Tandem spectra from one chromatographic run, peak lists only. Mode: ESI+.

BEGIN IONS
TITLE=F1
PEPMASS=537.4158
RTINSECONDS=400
144.016 60
145.012 74
211.144 74
225.007 57
260.168 57
327.180 74
369.214 100
483.278 54
534.198 57
535.338 89
END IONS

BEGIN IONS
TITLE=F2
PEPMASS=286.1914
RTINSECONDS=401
146.058 15
147.064 17
160.075 9
174.058 18
175.063 54
176.069 11
186.054 100
187.058 12
188.071 21
198.090 10
END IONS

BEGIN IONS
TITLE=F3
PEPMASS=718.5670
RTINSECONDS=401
113.098 8
165.164 8
239.239 15
247.245 10
265.256 12
282.275 11
308.294 14
337.287 8
577.516 100
578.526 54
END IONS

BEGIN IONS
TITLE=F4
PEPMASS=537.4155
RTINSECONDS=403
128.062 46
137.132 48
262.084 44
286.182 100
291.098 48
311.294 71
345.913 65
369.197 96
436.291 44
495.247 85
END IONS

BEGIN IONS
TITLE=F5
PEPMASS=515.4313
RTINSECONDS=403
73.025 11
85.099 14
89.006 52
115.018 12
116.025 11
143.018 100
145.013 13
172.114 21
260.168 12
286.031 11
END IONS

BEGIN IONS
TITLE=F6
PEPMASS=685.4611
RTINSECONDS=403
85.099 67
308.209 100
326.281 53
399.274 51
495.253 56
496.269 44
537.400 42
650.905 62
683.418 47
END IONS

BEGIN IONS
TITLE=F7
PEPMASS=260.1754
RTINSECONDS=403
132.038 39
145.013 22
146.058 38
147.062 64
175.066 100
176.065 49
186.063 17
188.065 51
189.071 47
219.213 17
END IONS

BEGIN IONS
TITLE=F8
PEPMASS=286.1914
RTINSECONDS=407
132.082 19
174.053 17
175.062 100
176.067 38
186.058 99
187.055 25
188.069 49
189.071 18
200.071 22
202.089 21
END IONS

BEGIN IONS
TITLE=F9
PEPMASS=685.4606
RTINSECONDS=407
377.198 100
547.503 100
END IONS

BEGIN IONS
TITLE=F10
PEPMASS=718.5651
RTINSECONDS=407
99.077 8
149.133 11
247.245 10
282.278 13
313.273 10
339.290 14
462.311 9
577.522 100
578.518 37
579.525 18
END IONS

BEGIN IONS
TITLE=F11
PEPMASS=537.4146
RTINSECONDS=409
255.225 100
260.167 51
334.740 51
369.205 56
533.328 49
534.323 44
END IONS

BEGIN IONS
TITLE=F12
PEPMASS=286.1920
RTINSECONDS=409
146.060 28
159.061 19
168.076 15
174.053 31
175.065 82
176.068 30
186.053 100
187.054 29
188.068 24
214.090 17
END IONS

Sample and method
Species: Pseudomonas aeruginosa
Instrument: microTOF LC
Run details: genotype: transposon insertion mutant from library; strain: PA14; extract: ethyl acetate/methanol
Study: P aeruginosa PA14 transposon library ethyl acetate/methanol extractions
